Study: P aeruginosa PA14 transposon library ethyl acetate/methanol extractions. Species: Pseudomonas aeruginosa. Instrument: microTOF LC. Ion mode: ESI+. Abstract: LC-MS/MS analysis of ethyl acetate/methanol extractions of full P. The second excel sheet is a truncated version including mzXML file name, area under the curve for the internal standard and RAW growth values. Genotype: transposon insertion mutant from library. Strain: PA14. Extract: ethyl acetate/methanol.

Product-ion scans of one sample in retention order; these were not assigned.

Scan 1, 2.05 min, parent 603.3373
136.0775 0.12
147.0769 0.21
169.1325 0.18
197.1276 0.23
215.1428 0.10
227.1011 0.16
244.1316 1.00
245.1322 0.14
261.1251 0.18
407.2046 0.19

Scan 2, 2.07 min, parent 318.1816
70.0652 0.20
120.0811 0.18
153.1022 0.27
160.0772 0.33
181.0983 0.20
227.1218 0.54
244.1662 0.47
255.1125 0.19
300.1691 1.00
301.1735 0.33

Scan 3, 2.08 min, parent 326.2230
70.0649 0.17
72.0786 0.08
116.0730 0.13
183.1505 0.16
190.0351 0.08
208.1138 0.08
213.1247 1.00
214.1257 0.11
215.1379 0.09
229.1517 0.15

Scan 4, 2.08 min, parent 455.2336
169.1330 0.07
182.0852 0.09
211.1417 0.13
215.1405 1.00
216.1435 0.10
227.1094 0.10
229.1419 0.08
241.0864 0.07
298.1680 0.07
320.1188 0.09

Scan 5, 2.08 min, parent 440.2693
183.1514 0.42
196.0641 0.29
211.1456 0.27
212.1066 1.00
213.0943 0.33
229.1546 0.21
230.1201 0.22
309.1429 0.23
310.1401 0.26
327.1687 0.38

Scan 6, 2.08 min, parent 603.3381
136.0780 0.07
147.0776 0.13
169.1366 0.11
197.1301 0.28
233.1272 0.06
244.1315 1.00
245.1293 0.09
261.1261 0.06
407.1955 0.18
457.2422 0.05

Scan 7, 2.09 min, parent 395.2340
104.0517 0.16
110.0714 0.27
155.0941 1.00
217.1150 0.32
245.1144 0.38
249.1008 0.20
266.1245 0.87
315.1999 0.14
339.2085 0.16
345.1663 0.24

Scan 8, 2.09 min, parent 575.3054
98.0616 0.17
216.1014 0.21
217.1340 1.00
226.1232 0.42
234.1046 0.18
245.1292 0.70
331.1610 0.64
332.1578 0.29
428.2146 0.90
429.2182 0.24

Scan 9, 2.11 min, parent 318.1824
70.0650 0.15
102.0940 0.19
120.0856 0.15
153.1028 0.20
181.1003 0.13
227.1212 0.63
244.1701 0.34
255.1143 0.14
300.1711 1.00
301.1747 0.15

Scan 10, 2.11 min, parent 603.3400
136.0762 0.07
147.0767 0.10
169.1357 0.08
197.1303 0.12
227.1055 0.06
233.1313 0.08
244.1311 1.00
245.1321 0.08
261.1247 0.05
407.1926 0.07

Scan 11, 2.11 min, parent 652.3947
181.0993 0.10
208.1082 0.09
217.1203 0.25
226.1186 0.06
314.1726 1.00
315.1729 0.12
321.1933 0.08
322.1791 0.09
339.2037 0.16
634.3540 0.09

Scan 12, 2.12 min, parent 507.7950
155.0904 0.16
181.0988 0.20
208.1067 0.19
217.1196 1.00
266.1264 0.30
314.1713 0.66
345.1723 0.18
363.1766 0.22
473.2188 0.15
474.2093 0.19

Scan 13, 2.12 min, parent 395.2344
70.0671 0.27
110.0713 1.00
155.0928 0.73
217.1163 0.77
221.1209 0.23
244.1679 0.25
249.1012 0.66
266.1263 0.49
267.1223 0.26
363.1743 0.22

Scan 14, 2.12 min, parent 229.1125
70.0692 0.09
85.0378 0.10
125.0730 0.42
138.1231 0.08
153.1006 0.12
155.0707 0.11
158.0934 0.14
181.0960 1.00
182.0907 0.13
199.0902 0.10

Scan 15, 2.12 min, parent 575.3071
215.1440 0.11
216.1057 0.14
217.1297 0.32
226.1235 0.14
230.1167 0.21
244.1312 0.13
245.1281 0.30
331.1599 0.33
428.2088 1.00
429.2210 0.18

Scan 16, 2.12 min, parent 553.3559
147.0763 0.06
183.1510 0.10
184.1476 0.04
197.1297 0.06
211.1436 0.23
229.1565 0.08
244.1300 1.00
245.1342 0.11
325.1836 0.04
343.2003 0.05

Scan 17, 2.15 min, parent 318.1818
102.0924 0.19
147.1136 0.26
153.1044 0.18
176.1064 0.15
181.0966 0.26
227.1214 0.49
244.1673 0.24
255.1104 0.29
300.1708 1.00
301.1717 0.23

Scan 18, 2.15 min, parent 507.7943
155.0950 0.28
191.0813 0.18
217.1187 1.00
237.1199 0.18
266.1238 0.33
314.1715 0.65
345.1651 0.27
346.1523 0.20
363.1825 0.23
474.2135 0.26

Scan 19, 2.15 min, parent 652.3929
209.0971 0.07
217.1212 0.32
226.1227 0.08
276.1775 0.08
314.1717 1.00
315.1760 0.13
321.1912 0.13
322.1763 0.12
339.2015 0.22
634.3591 0.07

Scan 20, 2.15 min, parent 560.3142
70.0669 0.05
168.0711 0.04
185.0918 0.04
203.1048 0.33
217.1206 1.00
218.1223 0.08
231.0989 0.49
232.1010 0.06
245.1160 0.06
330.2042 0.07

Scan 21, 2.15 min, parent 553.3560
147.0786 0.07
167.0849 0.05
183.1495 0.09
211.1451 0.19
212.1073 0.24
229.1506 0.06
244.1307 1.00
245.1351 0.11
310.2111 0.07
327.1664 0.06

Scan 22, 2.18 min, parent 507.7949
110.0707 0.14
217.1190 1.00
235.1209 0.13
237.1192 0.12
266.1239 0.23
314.1738 0.59
345.1693 0.13
346.1565 0.19
363.1786 0.23
474.2087 0.19

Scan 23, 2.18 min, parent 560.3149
185.0929 0.07
199.1082 0.04
203.1054 0.31
217.1199 1.00
218.1228 0.08
231.0986 0.42
232.1047 0.04
245.1155 0.08
263.1405 0.05
330.2025 0.05

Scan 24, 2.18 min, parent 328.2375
110.0745 0.12
169.1329 0.11
183.1481 0.22
208.1074 0.13
209.0948 0.09
213.1266 0.12
215.1451 0.39
216.1435 0.14
229.1553 1.00
276.1754 0.13

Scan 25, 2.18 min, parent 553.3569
130.0522 0.04
147.0784 0.07
183.1490 0.06
211.1455 0.21
212.1138 0.04
227.1068 0.03
229.1586 0.03
244.1317 1.00
245.1329 0.10
343.2018 0.06

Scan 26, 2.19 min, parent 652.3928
180.1159 0.07
208.1104 0.11
209.1022 0.08
217.1211 0.21
226.1215 0.06
276.1691 0.07
314.1728 1.00
315.1766 0.15
322.1769 0.12
339.2013 0.18

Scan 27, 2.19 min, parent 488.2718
86.0975 0.18
120.0833 0.14
195.1133 0.15
197.1278 0.27
217.1347 0.48
218.1310 0.15
244.1308 1.00
245.1280 0.85
341.1836 0.86
342.1853 0.21

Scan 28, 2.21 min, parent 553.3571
147.0766 0.12
169.1349 0.03
183.1511 0.14
211.1452 0.19
227.1032 0.05
244.1314 1.00
245.1331 0.09
292.2014 0.04
310.2133 0.05
343.1996 0.03

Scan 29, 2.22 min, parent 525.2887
86.0990 0.09
101.0698 0.11
203.1033 0.10
215.1491 0.09
226.1117 0.11
227.1080 0.14
244.1300 1.00
245.1277 0.09
300.1637 0.11
434.7090 0.09

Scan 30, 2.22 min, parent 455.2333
102.0552 0.13
181.0999 1.00
183.1151 0.52
191.0810 0.12
199.1082 0.13
209.0943 0.28
229.1217 0.30
230.1244 0.13
245.1307 0.14
338.1347 0.33

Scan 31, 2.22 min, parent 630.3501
147.0791 0.06
227.1004 0.05
229.1430 0.03
240.1340 0.10
244.1297 1.00
245.1341 0.14
337.1907 0.03
369.1907 0.07
387.2010 0.04
391.1976 0.06

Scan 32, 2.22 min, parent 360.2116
70.0692 0.14
86.0964 0.12
153.1085 0.12
156.0764 0.09
201.1189 0.10
229.1548 1.00
230.1594 0.19
248.1205 0.10
312.1925 0.10
342.1889 0.10

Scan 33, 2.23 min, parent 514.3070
155.0803 0.40
169.1333 0.19
187.0698 0.26
197.1300 0.60
243.1386 0.46
284.1258 1.00
285.1266 0.22
302.1379 0.23
415.2169 0.85
416.2170 0.25

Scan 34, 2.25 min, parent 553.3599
130.0517 0.03
147.0781 0.13
169.1351 0.02
183.1512 0.12
211.1458 0.24
212.1485 0.03
227.1052 0.04
244.1327 1.00
245.1343 0.08
310.2140 0.03

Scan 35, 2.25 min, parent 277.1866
70.0650 0.65
84.0473 0.36
86.0978 0.67
130.0524 0.49
147.0774 0.22
169.1351 0.62
183.1509 1.00
211.1454 0.72
227.1039 0.48
244.1324 0.41

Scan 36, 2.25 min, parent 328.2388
70.0660 0.11
86.0971 0.18
183.1535 0.09
184.1491 0.05
198.1224 0.04
208.1130 0.04
211.1441 0.07
215.1403 1.00
216.1421 0.23
229.1523 0.14

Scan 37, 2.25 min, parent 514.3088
155.0819 0.41
169.1331 0.25
187.0708 0.21
197.1297 0.29
243.1325 0.34
256.1307 0.16
284.1256 1.00
302.1369 0.16
415.2183 0.69
416.2244 0.24

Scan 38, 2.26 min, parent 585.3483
183.1481 0.32
198.1250 0.47
211.1465 0.41
226.1191 1.00
258.1094 0.37
355.1642 0.51
357.1696 0.36
375.1872 0.38
468.2458 0.35
472.2374 0.98

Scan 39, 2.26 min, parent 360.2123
70.0648 0.15
104.0518 0.07
131.0475 0.07
167.0814 0.08
182.0854 0.07
217.1296 0.19
229.1566 1.00
230.1626 0.13
247.1105 0.43
263.1345 0.11

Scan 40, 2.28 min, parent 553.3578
147.0769 0.09
169.1366 0.03
183.1509 0.12
211.1457 0.20
227.1039 0.06
229.1580 0.03
244.1318 1.00
245.1322 0.10
310.2114 0.03
343.1967 0.04

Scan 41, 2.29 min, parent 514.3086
70.0671 0.14
155.0825 0.26
169.1384 0.17
197.1287 0.34
243.1330 0.30
256.1299 0.27
284.1255 0.80
318.1667 0.12
383.1931 0.20
415.2209 1.00

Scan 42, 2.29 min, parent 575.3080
120.0829 0.19
195.1138 0.10
198.1272 0.15
217.1349 0.92
226.1200 0.24
234.1129 0.14
245.1281 0.73
331.1621 0.49
428.2146 1.00
429.2169 0.22

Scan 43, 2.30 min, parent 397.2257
70.0663 0.19
155.0925 0.30
169.0563 0.12
183.1480 0.21
205.1159 0.12
215.1306 0.14
220.1177 0.13
229.1571 1.00
249.0947 0.14
266.1237 0.24

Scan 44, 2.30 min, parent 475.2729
136.0784 0.29
164.0796 0.20
169.1341 0.50
197.1297 0.94
215.1359 0.14
229.1560 0.22
233.1284 1.00
234.1262 0.23
261.1243 0.89
279.1375 0.57

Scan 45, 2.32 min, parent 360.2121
70.0671 0.11
104.0530 0.13
120.0797 0.02
181.0944 0.03
183.1533 0.06
201.1082 0.03
229.1567 1.00
230.1597 0.09
231.1589 0.03
312.1928 0.03

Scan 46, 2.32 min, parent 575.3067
120.0825 0.27
216.0994 0.14
217.1349 1.00
226.1204 0.43
234.1112 0.16
245.1300 0.87
314.1468 0.15
331.1608 0.64
428.2149 0.91
429.2139 0.27

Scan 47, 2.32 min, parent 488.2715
70.0658 0.08
120.0843 0.26
136.0782 0.11
147.0783 0.18
217.1352 0.89
227.1052 0.12
244.1301 1.00
245.1247 0.49
341.1827 0.99
342.1861 0.15

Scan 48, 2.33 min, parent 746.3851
217.1337 0.76
226.1545 0.19
244.1660 1.00
245.1166 0.13
259.0743 0.17
292.1128 0.13
332.1122 0.12
475.2142 0.19
493.2495 0.12
682.3495 0.42

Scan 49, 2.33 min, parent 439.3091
86.1009 0.20
183.1517 1.00
184.1553 0.11
195.1119 0.12
211.1431 0.98
213.1226 0.49
217.1168 0.25
229.1554 0.89
324.2227 0.12
326.2101 0.66

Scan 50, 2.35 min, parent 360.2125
70.0663 0.12
86.1006 0.02
104.0537 0.09
181.0945 0.04
183.1501 0.04
201.1061 0.02
229.1562 1.00
230.1610 0.12
312.1944 0.02

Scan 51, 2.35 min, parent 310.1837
84.0771 0.18
120.0802 0.26
130.0933 0.21
147.1160 0.33
148.1181 0.14
217.1339 0.91
226.1613 0.37
244.1677 1.00
300.1693 0.19
308.1082 0.18

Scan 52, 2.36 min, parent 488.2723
120.0816 0.21
147.0766 0.18
217.1363 0.51
233.1291 0.12
244.1289 1.00
245.1274 0.35
261.1261 0.13
341.1830 0.49
342.1855 0.12
343.1917 0.11

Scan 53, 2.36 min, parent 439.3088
86.0968 0.14
116.0734 0.11
183.1526 0.74
184.1570 0.12
211.1456 1.00
213.1256 0.48
229.1556 0.67
230.1580 0.15
326.2060 0.42
327.2183 0.11

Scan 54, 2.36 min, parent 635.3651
70.0638 0.07
199.1081 0.06
217.1197 0.41
229.1600 0.07
296.1617 0.10
314.1732 1.00
315.1747 0.17
341.1866 0.10
391.2355 0.07
419.2269 0.06

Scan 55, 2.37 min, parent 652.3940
198.1227 0.06
208.1091 0.09
217.1201 0.25
276.1699 0.06
314.1706 1.00
315.1732 0.23
322.1773 0.13
339.2029 0.14
340.2107 0.07
634.3553 0.13

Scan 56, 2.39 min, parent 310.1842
70.0663 0.37
104.0533 0.18
120.0836 0.44
130.0883 0.32
147.1151 0.35
217.1348 0.68
226.1583 0.51
244.1680 1.00
245.1643 0.23
300.1708 0.24

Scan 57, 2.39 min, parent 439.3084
70.0639 0.13
86.0979 0.29
116.0701 0.24
183.1501 0.62
211.1438 0.68
212.1487 0.21
229.1531 1.00
230.1468 0.11
306.2129 0.14
326.2090 0.65

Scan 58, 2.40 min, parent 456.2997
169.1370 0.31
197.1307 0.29
198.1271 0.36
226.1214 0.87
242.1506 1.00
243.1382 0.46
260.1609 0.40
340.1865 0.29
357.2139 0.93
360.1918 0.34

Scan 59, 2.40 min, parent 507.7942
181.0995 0.35
199.1086 0.31
208.1137 0.45
217.1218 1.00
245.1252 0.41
246.1170 0.37
266.1278 0.46
314.1741 0.65
363.1794 0.31
392.1628 0.41

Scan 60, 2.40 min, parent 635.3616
70.0686 0.07
203.1128 0.09
217.1215 0.56
244.1330 0.15
277.0846 0.07
296.1633 0.12
314.1753 1.00
315.1743 0.14
341.1840 0.24
427.2642 0.07
